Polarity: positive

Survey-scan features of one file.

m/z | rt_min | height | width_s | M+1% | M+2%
562.052 | 2.79 | 3.7e3 | 2 | - | -
218.974 | 2.79 | 3.5e3 | 3 | - | -
642.329 | 2.79 | 3.4e3 | 3 | 43 | -
481.495 | 2.80 | 1.4e4 | 2 | 63 | -
641.656 | 2.80 | 5.6e3 | 2 | - | -
482.248 | 2.80 | 3.9e3 | 2 | - | -
555.360 | 2.80 | 3.2e3 | 2 | - | -
443.599 | 2.80 | 1.7e4 | 1 | 47 | -
447.598 | 2.80 | 9.5e3 | 2 | 73 | -
250.605 | 2.80 | 8.4e3 | 2 | - | -
447.929 | 2.80 | 7.0e3 | 2 | 62 | -
670.896 | 2.80 | 4.8e3 | 2 | 83 | -
476.559 | 2.80 | 4.5e3 | 2 | - | -
472.773 | 2.80 | 3.8e3 | 2 | 63 | -
325.187 | 2.80 | 3.4e3 | 2 | - | -
257.975 | 2.81 | 4.0e3 | 3 | - | -
548.323 | 2.81 | 3.9e3 | 3 | - | -
548.126 | 2.81 | 3.4e3 | 2 | - | -
711.308 | 2.81 | 5.3e3 | 3 | 81 | -
656.684 | 2.82 | 3.6e3 | 2 | 82 | -
709.622 | 2.82 | 3.6e3 | 2 | - | -
521.782 | 2.82 | 1.2e4 | 2 | 67 | -
695.036 | 2.82 | 3.8e3 | 2 | 109 | -
596.108 | 2.82 | 3.5e3 | 2 | - | -
513.301 | 2.83 | 7.8e3 | 2 | 23 | -
272.933 | 2.83 | 6.8e3 | 14 | - | -
513.049 | 2.83 | 4.5e3 | 2 | 78 | -
446.731 | 2.83 | 4.1e3 | 2 | 60 | -
818.370 | 2.83 | 3.8e3 | 2 | 135 | -
709.370 | 2.83 | 3.3e3 | 2 | 96 | -
481.260 | 2.83 | 1.7e4 | 2 | 24 | -
459.544 | 2.83 | 5.4e3 | 2 | 77 | -
459.277 | 2.83 | 4.5e3 | 2 | - | -
586.815 | 2.83 | 3.8e3 | 3 | 74 | -
596.310 | 2.84 | 4.8e3 | 4 | 37 | -
587.066 | 2.84 | 3.5e3 | 2 | - | -
564.337 | 2.84 | 4.3e3 | 2 | 68 | -
218.977 | 2.84 | 3.9e3 | 1 | - | -
645.314 | 2.85 | 7.6e3 | 2 | 59 | -
376.562 | 2.85 | 5.4e3 | 2 | 67 | -
441.267 | 2.85 | 4.7e3 | 2 | 43 | -
273.955 | 2.85 | 4.7e3 | 3 | - | -
575.334 | 2.85 | 3.8e3 | 2 | 47 | -
476.740 | 2.85 | 3.5e3 | 2 | - | -
539.786 | 2.85 | 7.6e3 | 4 | 61 | -
454.246 | 2.85 | 5.1e3 | 2 | 90 | -
476.491 | 2.85 | 3.4e3 | 2 | - | -
590.302 | 2.86 | 9.2e3 | 2 | 54 | -
393.652 | 2.86 | 4.7e3 | 2 | - | -
429.517 | 2.86 | 3.8e3 | 3 | - | -
351.539 | 2.86 | 3.7e3 | 1 | 58 | -
730.407 | 2.86 | 7.3e3 | 2 | - | -
730.082 | 2.86 | 6.5e3 | 2 | - | -
430.566 | 2.86 | 5.2e3 | 2 | 77 | -
519.301 | 2.86 | 4.7e3 | 3 | - | -
730.747 | 2.86 | 4.2e3 | 2 | - | -
554.266 | 2.86 | 3.9e3 | 2 | 36 | -
538.281 | 2.86 | 3.6e3 | 2 | 60 | -
517.507 | 2.86 | 3.3e3 | 1 | - | -
565.604 | 2.87 | 1.3e4 | 2 | 87 | -
147.036 | 2.87 | 4.0e3 | 21 | - | -
519.627 | 2.87 | 3.6e3 | 2 | - | -
469.500 | 2.87 | 3.5e3 | 2 | - | -
565.812 | 2.87 | 3.5e3 | 2 | - | -
501.605 | 2.87 | 2.1e4 | 2 | 89 | -
552.784 | 2.87 | 9.0e3 | 2 | - | -
552.532 | 2.87 | 7.3e3 | 2 | 86 | -
751.900 | 2.87 | 5.6e3 | 2 | 98 | -
231.907 | 2.87 | 5.1e3 | 10 | - | -
443.598 | 2.87 | 4.5e3 | 1 | - | -
759.404 | 2.87 | 3.5e3 | 3 | 51 | -
570.802 | 2.87 | 3.5e3 | 2 | - | -
393.200 | 2.88 | 2.0e4 | 2 | 39 | -
393.452 | 2.88 | 1.7e4 | 2 | - | -
523.934 | 2.88 | 9.1e3 | 2 | 107 | -
239.966 | 2.88 | 6.0e3 | 4 | - | -
514.257 | 2.88 | 4.6e3 | 3 | 89 | -
558.313 | 2.88 | 3.8e3 | 2 | 103 | -
516.313 | 2.89 | 1.3e4 | 2 | 25 | -
452.280 | 2.89 | 6.1e3 | 2 | 60 | -
360.187 | 2.89 | 5.8e3 | 3 | 67 | -
637.862 | 2.89 | 5.0e3 | 3 | - | -
218.977 | 2.89 | 3.8e3 | 2 | - | -
769.728 | 2.89 | 3.6e3 | 2 | - | -
638.374 | 2.89 | 3.5e3 | 3 | - | -
463.590 | 2.89 | 3.4e3 | 2 | 63 | -
577.552 | 2.89 | 1.3e4 | 2 | 39 | -
577.298 | 2.89 | 1.0e4 | 2 | 111 | -
416.247 | 2.89 | 5.2e3 | 2 | 61 | -
508.308 | 2.89 | 4.8e3 | 2 | - | -
339.209 | 2.89 | 4.1e3 | 2 | - | -
659.844 | 2.89 | 3.3e3 | 3 | 86 | -
475.328 | 2.90 | 4.3e3 | 2 | - | -
692.368 | 2.90 | 3.9e3 | 3 | 79 | -
547.528 | 2.90 | 3.7e3 | 2 | 64 | -
700.363 | 2.90 | 3.7e3 | 3 | 54 | -
462.742 | 2.90 | 2.0e4 | 2 | 49 | -
681.381 | 2.90 | 1.1e4 | 3 | 78 | -
445.258 | 2.90 | 6.4e3 | 2 | - | -
703.366 | 2.90 | 5.3e3 | 3 | 51 | -
547.781 | 2.90 | 4.1e3 | 2 | - | -
467.240 | 2.90 | 3.4e3 | 2 | 98 | -
520.331 | 2.91 | 1.6e4 | 2 | - | -
581.308 | 2.91 | 6.1e3 | 2 | - | -
321.481 | 2.91 | 5.8e3 | 2 | - | -
445.006 | 2.91 | 5.5e3 | 2 | 53 | -
218.151 | 2.91 | 4.9e3 | 40 | - | -
434.230 | 2.91 | 4.8e3 | 3 | - | -
481.713 | 2.91 | 3.2e3 | 2 | - | -
525.284 | 2.91 | 1.2e4 | 2 | - | -
236.999 | 2.91 | 4.9e3 | 5 | - | -
224.075 | 2.91 | 4.1e3 | 2 | - | -
239.969 | 2.92 | 6.2e3 | 4 | - | -
394.860 | 2.92 | 2.1e4 | 2 | 58 | -
591.787 | 2.92 | 1.7e4 | 2 | 59 | -
602.778 | 2.92 | 5.3e3 | 2 | 66 | -
583.803 | 2.93 | 1.7e4 | 2 | 67 | -
627.674 | 2.93 | 9.7e3 | 2 | 94 | -
408.740 | 2.93 | 6.7e3 | 3 | 48 | -
471.757 | 2.93 | 5.8e3 | 2 | - | -
471.009 | 2.93 | 2.0e4 | 2 | 56 | -
272.936 | 2.93 | 6.5e3 | 2 | - | -
562.288 | 2.93 | 5.9e3 | 2 | 83 | -
389.537 | 2.93 | 5.5e3 | 2 | 61 | -
422.222 | 2.93 | 5.2e3 | 2 | - | -
483.760 | 2.93 | 5.0e3 | 2 | - | -
389.197 | 2.93 | 4.9e3 | 2 | - | -
421.969 | 2.93 | 4.9e3 | 2 | 59 | -
604.325 | 2.93 | 3.9e3 | 2 | 66 | -
565.312 | 2.94 | 5.9e3 | 2 | 37 | -
626.548 | 2.94 | 5.0e3 | 2 | - | -
782.681 | 2.94 | 5.0e3 | 2 | - | -
782.427 | 2.94 | 5.0e3 | 2 | 60 | -
536.278 | 2.94 | 3.9e3 | 2 | 85 | -
610.848 | 2.94 | 1.2e4 | 2 | 63 | -
621.840 | 2.94 | 4.3e3 | 2 | - | -
588.300 | 2.94 | 3.5e3 | 2 | - | -
514.802 | 2.95 | 9.9e3 | 3 | 71 | -
465.236 | 2.95 | 5.3e3 | 2 | 79 | -
441.269 | 2.95 | 4.5e3 | 2 | - | -
671.816 | 2.95 | 3.5e3 | 2 | 75 | -
448.212 | 2.95 | 1.3e4 | 2 | 72 | -
412.884 | 2.95 | 9.1e3 | 2 | 61 | -
618.815 | 2.95 | 5.0e3 | 2 | 45 | -
550.794 | 2.95 | 4.3e3 | 2 | 63 | -
779.170 | 2.95 | 3.4e3 | 3 | 60 | -
412.878 | 2.96 | 9.3e3 | 3 | 60 | -
571.331 | 2.96 | 5.6e3 | 2 | 39 | -
375.171 | 2.96 | 4.7e3 | 2 | - | -
375.421 | 2.96 | 4.4e3 | 2 | - | -
697.347 | 2.96 | 4.0e3 | 2 | - | -
779.416 | 2.96 | 4.0e3 | 3 | - | -
500.232 | 2.96 | 3.9e3 | 3 | - | -
101.950 | 2.96 | 3.4e3 | 25 | - | -
272.933 | 2.96 | 6.8e3 | 9 | - | -
218.977 | 2.97 | 3.5e3 | 5 | - | -
681.379 | 2.97 | 3.3e3 | 2 | - | -
441.514 | 2.97 | 3.2e3 | 2 | - | -
564.357 | 2.97 | 1.2e4 | 2 | - | -
569.310 | 2.97 | 7.7e3 | 2 | - | -
606.844 | 2.98 | 6.2e3 | 3 | - | -
607.356 | 2.98 | 3.4e3 | 3 | - | -
276.126 | 2.98 | 1.2e4 | 2 | - | -
441.295 | 2.98 | 9.8e3 | 2 | - | -
374.227 | 2.98 | 6.5e3 | 2 | 30 | -
360.212 | 2.98 | 4.8e3 | 3 | - | -
956.733 | 2.98 | 4.8e3 | 4 | - | -
956.888 | 2.98 | 4.0e3 | 4 | - | -
673.350 | 2.98 | 3.7e3 | 4 | - | -
851.946 | 2.99 | 9.0e3 | 2 | 79 | -
612.333 | 2.99 | 8.5e3 | 2 | - | -
684.814 | 2.99 | 7.6e3 | 2 | 62 | -
533.218 | 2.99 | 5.7e3 | 2 | - | -
469.526 | 2.99 | 4.9e3 | 1 | 95 | -
799.428 | 2.99 | 4.8e3 | 2 | 70 | -
703.788 | 2.99 | 4.6e3 | 2 | - | -
956.592 | 2.99 | 4.2e3 | 3 | - | -
580.951 | 2.99 | 4.1e3 | 2 | - | -
459.479 | 2.99 | 4.1e3 | 2 | - | -
717.783 | 2.99 | 3.3e3 | 2 | 82 | -
437.251 | 3.00 | 7.8e3 | 3 | 55 | -
555.355 | 3.00 | 5.6e3 | 3 | 68 | -
236.999 | 3.00 | 4.6e3 | 4 | - | -
561.538 | 3.00 | 3.3e3 | 2 | - | -
702.701 | 3.00 | 8.2e3 | 2 | 104 | -
183.186 | 3.00 | 5.7e3 | 2 | - | -
561.791 | 3.00 | 3.5e3 | 2 | 40 | -
616.665 | 3.01 | 6.8e3 | 2 | 90 | -
660.337 | 3.01 | 3.9e3 | 3 | - | -
365.144 | 3.01 | 3.5e3 | 3 | 56 | -
316.055 | 3.02 | 2.2e4 | 1 | - | -
188.919 | 3.02 | 1.4e4 | 1 | - | -
318.880 | 3.02 | 1.3e4 | 2 | - | -
280.096 | 3.02 | 7.0e3 | 2 | - | -
216.950 | 3.02 | 3.8e3 | 13 | - | -
229.143 | 3.02 | 3.5e3 | 3 | - | -
507.776 | 3.02 | 1.8e4 | 2 | 57 | -
508.027 | 3.02 | 1.8e4 | 2 | - | -
563.537 | 3.02 | 7.2e3 | 2 | - | -
676.697 | 3.02 | 6.1e3 | 2 | 130 | -
563.788 | 3.02 | 3.8e3 | 4 | - | -
273.955 | 3.03 | 4.9e3 | 22 | - | -
473.273 | 3.03 | 4.2e3 | 3 | - | -
604.298 | 3.03 | 4.1e3 | 5 | 50 | -
508.527 | 3.03 | 3.6e3 | 3 | - | -
608.385 | 3.03 | 8.7e3 | 2 | - | -
783.854 | 3.03 | 6.8e3 | 2 | 68 | -
613.336 | 3.03 | 5.4e3 | 2 | - | -
652.026 | 3.04 | 6.8e3 | 2 | 110 | -
536.241 | 3.04 | 3.8e3 | 2 | - | -
482.229 | 3.04 | 3.4e3 | 2 | - | -
930.292 | 3.05 | 6.5e3 | 3 | - | -
418.730 | 3.05 | 3.9e3 | 2 | - | -
930.721 | 3.05 | 3.3e3 | 3 | - | -
646.844 | 3.05 | 1.6e4 | 2 | 67 | -
432.175 | 3.05 | 7.0e3 | 2 | - | -
457.262 | 3.05 | 6.2e3 | 3 | - | -
930.438 | 3.05 | 6.2e3 | 3 | - | -
930.152 | 3.05 | 5.6e3 | 3 | - | -
457.008 | 3.05 | 5.3e3 | 2 | 74 | -
930.011 | 3.05 | 4.4e3 | 3 | - | -
444.213 | 3.05 | 4.3e3 | 2 | - | -
930.577 | 3.05 | 4.2e3 | 2 | - | -
478.296 | 3.05 | 3.2e3 | 1 | - | -
520.269 | 3.06 | 6.8e3 | 2 | 93 | -
360.214 | 3.06 | 5.1e3 | 2 | - | -
540.039 | 3.06 | 1.9e4 | 2 | - | -
539.792 | 3.06 | 1.7e4 | 2 | 75 | -
719.379 | 3.06 | 6.4e3 | 3 | 119 | -
540.540 | 3.06 | 5.2e3 | 3 | - | -
503.276 | 3.06 | 4.6e3 | 1 | - | -
523.967 | 3.06 | 4.2e3 | 2 | - | -
524.309 | 3.06 | 3.7e3 | 3 | - | -
645.077 | 3.06 | 3.5e3 | 3 | 43 | -
689.361 | 3.06 | 3.4e3 | 4 | - | -
549.529 | 3.06 | 3.3e3 | 2 | - | -
255.010 | 3.06 | 3.2e3 | 82 | - | -
272.936 | 3.07 | 7.1e3 | 3 | - | -
719.724 | 3.07 | 6.6e3 | 3 | - | -
725.045 | 3.07 | 5.6e3 | 3 | 133 | -
609.805 | 3.07 | 5.2e3 | 2 | - | -
689.114 | 3.07 | 3.9e3 | 2 | - | -
678.851 | 3.07 | 3.6e3 | 3 | 97 | -
570.925 | 3.07 | 3.3e3 | 2 | 131 | -
558.613 | 3.08 | 8.6e3 | 2 | 51 | -
817.935 | 3.08 | 6.4e3 | 2 | 116 | -
408.210 | 3.08 | 4.0e3 | 3 | - | -
491.732 | 3.08 | 3.9e3 | 2 | - | -
819.436 | 3.08 | 3.9e3 | 3 | - | -
502.773 | 3.08 | 3.6e3 | 2 | - | -
218.974 | 3.08 | 3.4e3 | 4 | - | -
828.920 | 3.08 | 3.2e3 | 3 | - | -
491.941 | 3.08 | 1.8e4 | 2 | 80 | -
418.203 | 3.08 | 7.9e3 | 2 | 38 | -
797.447 | 3.08 | 5.7e3 | 2 | - | -
570.301 | 3.08 | 4.1e3 | 3 | - | -
126.990 | 3.08 | 3.7e3 | 3 | - | -
564.304 | 3.08 | 3.4e3 | 3 | - | -
837.408 | 3.08 | 3.4e3 | 2 | - | -
533.312 | 3.08 | 3.3e3 | 3 | - | -
427.482 | 3.09 | 1.2e4 | 2 | 43 | -
834.977 | 3.09 | 1.1e4 | 2 | 87 | -
569.636 | 3.09 | 1.1e4 | 3 | 87 | -
427.734 | 3.09 | 1.1e4 | 2 | - | -
564.647 | 3.09 | 3.8e3 | 3 | - | -
625.311 | 3.09 | 3.6e3 | 4 | - | -
652.412 | 3.09 | 5.4e3 | 2 | - | -
326.066 | 3.09 | 3.9e3 | 2 | - | -
389.691 | 3.10 | 3.5e3 | 2 | - | -
808.437 | 3.10 | 7.3e3 | 2 | 82 | -
551.948 | 3.10 | 5.2e3 | 2 | - | -
440.508 | 3.10 | 4.0e3 | 2 | - | -
809.438 | 3.10 | 3.4e3 | 3 | - | -
522.762 | 3.10 | 3.3e3 | 2 | - | -
443.261 | 3.10 | 3.2e3 | 2 | - | -
440.260 | 3.11 | 5.6e3 | 2 | 44 | -
522.507 | 3.11 | 3.7e3 | 2 | - | -
586.669 | 3.11 | 3.5e3 | 2 | - | -
497.210 | 3.11 | 1.9e4 | 2 | 77 | -
243.206 | 3.11 | 1.3e4 | 2 | - | -
484.562 | 3.11 | 5.6e3 | 2 | - | -
745.311 | 3.11 | 4.8e3 | 2 | - | -
509.864 | 3.11 | 4.4e3 | 2 | 68 | -
373.161 | 3.11 | 4.3e3 | 2 | - | -
725.704 | 3.11 | 4.3e3 | 5 | - | -
504.268 | 3.11 | 4.0e3 | 2 | - | -
552.307 | 3.12 | 9.3e3 | 2 | 53 | -
536.317 | 3.12 | 3.3e3 | 2 | - | -
470.760 | 3.12 | 1.1e4 | 2 | 57 | -
624.309 | 3.12 | 4.3e3 | 3 | 74 | -
513.814 | 3.12 | 4.3e3 | 3 | - | -
738.325 | 3.12 | 3.8e3 | 3 | - | -
453.265 | 3.12 | 3.8e3 | 2 | - | -
435.200 | 3.12 | 3.7e3 | 2 | 80 | -
535.806 | 3.12 | 3.6e3 | 3 | - | -
536.057 | 3.12 | 3.2e3 | 2 | - | -
645.320 | 3.12 | 3.2e3 | 3 | - | -
422.551 | 3.13 | 1.0e4 | 2 | 73 | -
655.889 | 3.13 | 7.7e3 | 2 | 82 | -
633.323 | 3.13 | 6.5e3 | 2 | 73 | -
556.330 | 3.13 | 6.2e3 | 3 | - | -
585.839 | 3.13 | 3.9e3 | 2 | 62 | -
614.360 | 3.13 | 3.9e3 | 3 | - | -
614.847 | 3.13 | 3.4e3 | 2 | - | -
913.434 | 3.14 | 5.0e3 | 2 | - | -
913.632 | 3.14 | 4.0e3 | 2 | - | -
273.166 | 3.14 | 1.2e4 | 4 | - | -
693.365 | 3.14 | 5.9e3 | 3 | 44 | -
218.977 | 3.14 | 3.4e3 | 3 | - | -
724.345 | 3.15 | 1.2e4 | 2 | 66 | -
217.107 | 3.15 | 6.3e3 | 3 | - | -
495.881 | 3.15 | 4.0e3 | 2 | 99 | -
702.382 | 3.15 | 3.5e3 | 2 | 129 | -
559.343 | 3.15 | 3.2e3 | 2 | - | -
229.139 | 3.15 | 1.3e4 | 3 | 13 | -
260.185 | 3.15 | 9.0e3 | 2 | - | -
562.306 | 3.15 | 6.4e3 | 3 | - | -
562.512 | 3.15 | 5.6e3 | 2 | - | -
562.105 | 3.15 | 4.8e3 | 2 | - | -
257.975 | 3.15 | 4.1e3 | 3 | - | -
562.713 | 3.15 | 3.5e3 | 2 | - | -
239.088 | 3.16 | 1.9e4 | 3 | - | -
572.834 | 3.16 | 1.4e4 | 2 | 64 | -
702.628 | 3.16 | 5.1e3 | 2 | 46 | -
840.447 | 3.16 | 4.8e3 | 2 | - | -
521.020 | 3.16 | 4.2e3 | 3 | - | -
358.713 | 3.16 | 1.3e4 | 2 | 41 | -
160.987 | 3.16 | 9.3e3 | 179 | - | -
439.699 | 3.16 | 5.1e3 | 2 | 40 | -
537.317 | 3.16 | 3.9e3 | 2 | - | -
377.688 | 3.16 | 3.8e3 | 2 | - | -
173.080 | 3.16 | 3.6e3 | 3 | - | -
520.769 | 3.16 | 3.4e3 | 3 | 71 | -
272.933 | 3.17 | 7.1e3 | 11 | - | -
716.423 | 3.17 | 5.1e3 | 2 | - | -
541.279 | 3.17 | 4.6e3 | 2 | 93 | -
126.989 | 3.17 | 3.4e3 | 3 | - | -
204.106 | 3.17 | 6.9e3 | 2 | - | -
744.366 | 3.17 | 4.5e3 | 2 | 63 | -
126.994 | 3.17 | 3.5e3 | 6 | - | -
241.105 | 3.18 | 7.9e3 | 2 | - | -
477.304 | 3.19 | 7.3e3 | 2 | 61 | -
199.188 | 3.21 | 4.3e3 | 180 | - | -
257.979 | 3.21 | 4.2e3 | 3 | - | -
188.068 | 3.21 | 4.1e3 | 4 | - | -
147.036 | 3.21 | 3.9e3 | 23 | - | -
930.384 | 3.21 | 3.8e3 | 2 | 68 | -
458.206 | 3.21 | 3.8e3 | 2 | - | -
218.974 | 3.21 | 3.5e3 | 8 | - | -
430.242 | 3.21 | 2.0e4 | 2 | 23 | -
503.788 | 3.21 | 9.0e3 | 3 | - | -
503.537 | 3.21 | 8.2e3 | 2 | 63 | -
534.301 | 3.21 | 7.4e3 | 2 | 76 | -
236.999 | 3.21 | 5.0e3 | 13 | - | -
712.063 | 3.21 | 3.5e3 | 2 | 143 | -
657.333 | 3.22 | 4.2e3 | 2 | - | -
725.041 | 3.22 | 3.7e3 | 3 | 104 | -
239.966 | 3.22 | 7.0e3 | 24 | - | -
878.418 | 3.22 | 5.9e3 | 3 | 54 | -
257.975 | 3.22 | 3.9e3 | 2 | - | -
772.298 | 3.22 | 3.7e3 | 2 | - | -
882.484 | 3.22 | 3.6e3 | 2 | - | -
772.425 | 3.22 | 3.4e3 | 3 | - | -
882.343 | 3.22 | 3.4e3 | 2 | - | -
553.674 | 3.23 | 8.8e3 | 2 | - | -
553.876 | 3.23 | 7.5e3 | 2 | - | -
553.475 | 3.23 | 6.8e3 | 2 | - | -
691.843 | 3.23 | 6.4e3 | 2 | 59 | -
450.709 | 3.23 | 5.7e3 | 3 | 62 | -
554.077 | 3.23 | 4.9e3 | 2 | - | -
691.592 | 3.23 | 4.6e3 | 2 | 118 | -
772.170 | 3.23 | 3.4e3 | 3 | - | -
272.936 | 3.24 | 6.9e3 | 5 | - | -
688.350 | 3.25 | 3.5e3 | 4 | 63 | -
339.049 | 3.25 | 1.3e4 | 2 | 18 | -
215.049 | 3.25 | 7.2e3 | 2 | - | -
633.340 | 3.26 | 1.7e4 | 2 | 63 | -
427.883 | 3.26 | 1.6e4 | 2 | 80 | -
641.321 | 3.26 | 1.5e4 | 2 | 68 | -
450.039 | 3.26 | 1.0e4 | 2 | 21 | -
472.020 | 3.26 | 6.1e3 | 3 | - | -
563.807 | 3.26 | 4.3e3 | 2 | 71 | -
440.536 | 3.26 | 4.1e3 | 2 | 57 | -
644.327 | 3.26 | 3.9e3 | 2 | 56 | -
660.298 | 3.26 | 3.9e3 | 2 | 69 | -
411.008 | 3.26 | 3.5e3 | 2 | - | -
259.203 | 3.26 | 1.9e4 | 2 | 18 | -
652.309 | 3.26 | 4.4e3 | 3 | 77 | -
237.002 | 3.27 | 4.7e3 | 3 | - | -
603.308 | 3.27 | 3.9e3 | 2 | - | -
615.622 | 3.27 | 3.8e3 | 2 | 100 | -
903.957 | 3.28 | 8.1e3 | 2 | 87 | -
279.092 | 3.28 | 7.7e3 | 7 | - | -
678.396 | 3.28 | 4.2e3 | 2 | 65 | -
126.991 | 3.28 | 3.4e3 | 6 | - | -
678.052 | 3.28 | 3.4e3 | 2 | - | -
509.044 | 3.28 | 3.3e3 | 2 | - | -
553.784 | 3.28 | 9.2e3 | 3 | - | -
553.532 | 3.28 | 8.1e3 | 3 | 84 | -
738.035 | 3.28 | 4.7e3 | 3 | - | -
